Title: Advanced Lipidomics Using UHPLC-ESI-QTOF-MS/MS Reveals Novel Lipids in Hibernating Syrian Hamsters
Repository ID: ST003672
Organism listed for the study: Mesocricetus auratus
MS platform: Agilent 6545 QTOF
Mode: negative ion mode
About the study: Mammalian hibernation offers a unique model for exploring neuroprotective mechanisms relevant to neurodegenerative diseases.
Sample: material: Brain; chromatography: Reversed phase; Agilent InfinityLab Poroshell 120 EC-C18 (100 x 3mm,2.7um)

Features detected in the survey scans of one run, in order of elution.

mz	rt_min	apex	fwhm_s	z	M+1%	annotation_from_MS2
1024.688	11.97	6.5e3	3	1	57
960.643	11.97	6.0e3	3	1	64
908.682	11.97	4.7e3	5	1	48
932.613	11.97	4.6e3	3	1	74
803.626	11.97	2.7e4	3	1	42
862.655	11.97	2.2e4	3	-	-
874.657	11.97	2.1e4	3	-	-
798.601	11.97	5.2e3	5	1	53
742.575	11.97	4.1e3	4	1	51
812.664	11.98	3.4e5	3	1	50	C47H90NO9-
872.685	11.98	8.5e4	3	-	-	C49H94NO11-
838.676	11.98	5.6e4	3	1	50
829.641	11.98	2.7e4	3	1	49
898.697	11.98	1.0e4	3	1	55
901.674	11.98	9.4e3	3	1	50
875.660	11.99	7.8e4	3	1	45
848.640	11.99	4.6e4	2	1	49
954.687	11.99	2.1e4	3	1	55	C51H97NNaO13-
926.655	11.99	1.0e4	2	1	59
894.665	11.99	7.4e3	3	1	62
1036.690	11.99	5.4e3	3	1	57
806.602	11.99	4.8e3	4	1	62
972.646	11.99	4.0e3	3	1	58
832.617	11.99	3.8e3	3	1	52
870.705	12.02	2.3e5	3	1	54
873.685	12.02	7.3e4	4	1	56
844.689	12.02	6.4e4	3	1	45	C46H91NO8 [M+CH3COO]-
846.661	12.02	4.5e4	3	-	-
810.683	12.02	4.5e4	3	1	51
847.663	12.02	4.0e4	3	-	-
654.604	12.02	3.8e4	3	1	41
680.619	12.02	1.7e4	3	1	42
952.706	12.02	1.7e4	3	1	61
924.675	12.02	1.6e4	3	1	46
784.667	12.02	1.1e4	3	1	43
1034.709	12.02	5.0e3	3	1	64
970.665	12.02	4.5e3	3	1	65
667.551	12.02	4.5e3	3	-	-
942.634	12.02	4.4e3	2	1	61
657.578	12.02	4.1e3	4	1	58
820.643	12.03	1.0e4	3	1	53
473.400	12.04	2.5e4	14	1	33
882.703	12.04	1.8e4	3	1	51	C51H96NO10-
845.634	12.04	1.2e4	3	-	-
724.645	12.04	1.0e4	3	1	51
698.629	12.04	6.6e3	4	1	42
885.681	12.04	5.6e3	3	-	-
858.660	12.04	5.5e3	3	-	-
822.681	12.04	4.5e3	3	1	53
692.620	12.05	5.4e4	4	1	37	C43H82NO5-
666.604	12.05	3.2e4	3	1	40	C41H80NO5-
856.687	12.05	2.0e4	4	1	48	C49H94NO10-
662.609	12.05	1.9e4	4	1	43
722.630	12.05	1.2e4	4	1	58
725.604	12.05	8.4e3	4	1	41
695.594	12.05	8.0e3	4	-	-
859.664	12.05	7.4e3	4	-	-
669.579	12.05	6.6e3	4	1	46
698.586	12.05	5.9e3	4	-	-
832.642	12.05	5.3e3	4	1	55
796.666	12.05	4.0e3	4	1	57
981.019	12.07	5.7e4	640	-	-
776.615	12.07	1.1e4	103	1	49
636.593	12.07	6.9e3	4	1	41
699.588	12.07	6.5e3	4	1	59
696.609	12.07	6.4e3	4	1	46
844.607	12.07	4.0e3	12	-	-
387.026	12.07	3.9e3	6	-	-
706.635	12.08	9.1e3	4	1	49
651.604	12.08	7.3e3	4	1	45
367.357	12.08	7.0e3	19	1	30
814.678	12.09	1.1e5	3	1	50
874.701	12.09	3.3e4	4	1	44
877.673	12.09	2.5e4	3	1	47
850.654	12.09	2.2e4	3	1	48
956.704	12.09	7.9e3	4	1	51
705.567	12.09	6.4e3	3	1	49
928.669	12.09	5.0e3	3	1	48
718.633	12.09	4.1e3	4	1	55
731.583	12.09	3.9e3	5	1	46
756.592	12.10	9.4e4	4	1	44
852.692	12.10	2.6e4	3	1	52
838.594	12.10	1.6e4	4	1	51
451.451	12.10	1.4e4	5	1	30
920.597	12.10	5.9e3	5	1	51
912.713	12.10	4.8e3	3	1	65
915.688	12.10	4.7e3	3	1	72
826.679	12.11	6.3e5	3	1	53	C48H92NO9-
886.700	12.11	1.5e5	3	1	52	C50H96NO11-
889.675	12.11	1.4e5	3	1	49
862.655	12.11	9.6e4	4	1	49
968.702	12.11	4.1e4	3	1	54
940.670	12.11	2.3e4	3	1	46
908.680	12.11	1.7e4	3	1	50
782.606	12.11	1.5e4	5	1	49	C45H85NO7P-
1050.704	12.11	9.7e3	4	1	55
1584.274	12.11	8.9e3	2	1	100
986.660	12.11	8.2e3	3	1	63
990.682	12.11	7.2e3	3	1	46
958.628	12.11	6.8e3	3	1	67
1072.685	12.11	5.7e3	4	1	62
637.540	12.12	6.1e3	4	1	48
381.373	12.13	4.6e3	23	1	30
655.552	12.14	3.6e4	3	1	38
421.297	12.14	5.9e3	173	-	-
663.556	12.14	4.8e3	4	1	46
980.018	12.15	2.8e5	875	-	-
775.612	12.15	1.8e4	106	-	-
657.523	12.15	9.6e3	3	1	44
858.703	12.15	6.5e3	3	1	55
681.568	12.17	1.5e5	3	-	-
982.020	12.17	8.5e3	448	-	-
708.588	12.17	5.3e3	6	-	-
395.389	12.17	5.2e3	28	-	-
896.718	12.17	4.2e3	3	1	64
870.705	12.18	9.0e4	4	1	53
810.682	12.18	1.8e4	4	1	51
846.659	12.18	1.7e4	4	1	49
873.680	12.18	1.5e4	4	1	56
952.706	12.18	1.1e4	3	1	52
638.608	12.18	5.4e3	4	1	39
706.637	12.19	1.2e6	3	1	46
709.612	12.19	1.4e5	3	1	44
680.620	12.19	8.0e4	3	1	46	C42H82NO5-
760.607	12.19	4.7e4	3	1	41
683.593	12.19	4.4e4	3	1	59
646.614	12.19	3.0e4	3	1	38
806.596	12.19	6.7e3	3	1	63
730.646	12.19	5.5e3	3	1	50
656.573	12.19	4.6e3	3	1	45
902.853	12.19	4.0e3	3	1	51
828.695	12.23	1.8e5	3	1	50
888.715	12.23	4.6e4	3	1	54
864.670	12.23	4.4e4	4	1	45
891.689	12.23	3.8e4	4	1	48
970.717	12.23	1.5e4	3	1	53
1052.719	12.23	5.9e3	3	1	52
942.685	12.23	5.7e3	4	1	56
910.695	12.23	5.0e3	4	1	56
1074.701	12.23	4.0e3	3	1	62
831.657	12.24	1.8e4	3	1	54
840.693	12.24	1.6e4	3	1	50
857.672	12.24	8.7e3	4	1	54
834.631	12.24	4.7e3	4	1	58
1028.768	12.25	7.4e3	3	1	65
872.719	12.28	5.2e4	4	1	54
848.674	12.28	1.7e4	4	1	50
875.694	12.28	1.6e4	4	1	59
964.773	12.28	4.5e3	3	1	50
954.722	12.28	4.4e3	3	-	-
926.690	12.28	4.0e3	5	1	49
812.697	12.29	1.0e4	4	1	50
465.467	12.29	9.3e3	5	1	31
708.651	12.30	7.8e4	3	1	45
711.625	12.30	1.3e4	3	1	45
682.635	12.30	1.0e4	4	1	46
684.607	12.30	6.7e3	3	1	69
762.622	12.30	5.5e3	3	1	49
1004.767	12.32	5.8e3	4	1	63
723.625	12.32	4.8e3	5	-	-
694.635	12.33	2.9e4	5	1	39	C43H84NO5-
720.651	12.33	2.0e4	4	1	51
697.609	12.33	7.3e3	5	1	40
726.661	12.33	7.1e3	5	1	50	C44H88NO6-
664.624	12.33	4.1e3	6	1	42
724.641	12.33	3.9e3	6	1	39
784.622	12.37	1.3e4	5	1	49
854.708	12.37	5.7e3	4	1	54
691.588	12.40	9.3e3	5	1	47
665.572	12.40	9.1e3	5	1	43
423.420	12.40	4.2e3	34	-	-
709.599	12.44	3.2e4	4	1	42
683.582	12.44	1.1e4	4	-	-
735.614	12.44	4.5e3	5	1	46
685.554	12.44	4.3e3	4	1	38
1056.799	12.45	6.1e3	4	1	67
734.666	12.47	4.6e3	4	1	60	C46H88NO5-
666.640	12.47	4.1e3	5	1	43
992.803	12.47	4.1e3	5	1	66
708.651	12.49	4.5e4	4	1	46	C44H86NO5-
711.626	12.49	1.0e4	4	1	46
479.483	12.49	8.1e3	6	1	40
684.605	12.49	5.3e3	4	1	59
1032.799	12.52	5.4e3	4	1	66
982.783	12.56	4.4e3	4	1	55
710.666	12.61	6.2e3	5	1	44
493.498	12.68	5.3e3	5	1	30
693.603	12.70	8.3e3	6	1	49
966.788	12.70	4.9e3	4	1	57
737.630	12.73	7.2e3	5	1	49	C45H85O7-
778.590	12.82	5.4e3	84	1	56
507.514	12.89	3.8e3	6	1	38
996.009	12.91	4.0e3	350	-	-
311.168	13.53	7.7e3	343	-	-
325.183	14.58	9.0e3	358	-	-
305.022	14.69	7.4e3	344	-	-
141.017	15.11	3.7e4	352	-	-
101.934	15.41	3.8e3	341	-	-
339.199	15.50	6.6e3	343	-	-
99.925	15.57	4.9e3	347	-	-
387.026	15.61	8.9e3	344	-	-
83.025	16.80	8.6e3	350	-	-
347.011	17.77	4.4e3	331	1	19
100.933	17.93	3.0e4	346	-	-
469.028	17.95	7.4e3	344	-	-
511.017	17.95	7.2e3	336	-	-
593.020	17.95	6.9e3	321	-	-
675.022	17.95	4.6e3	299	-	-
223.019	17.95	4.6e3	344	-	-
799.013	17.95	4.5e3	287	1	19
99.023	18.00	3.0e4	4	-	-
98.027	18.00	6.5e3	4	-	-
118.924	18.02	3.7e4	7	-	-
127.055	18.02	1.9e4	5	-	-
126.058	18.02	5.1e3	4	-	-
96.960	18.02	4.6e3	5	-	-
119.924	18.02	4.2e3	8	-	-
152.992	18.04	7.8e3	5	-	-
151.995	18.04	4.2e3	4	-	-
102.976	18.05	1.0e4	5	-	-
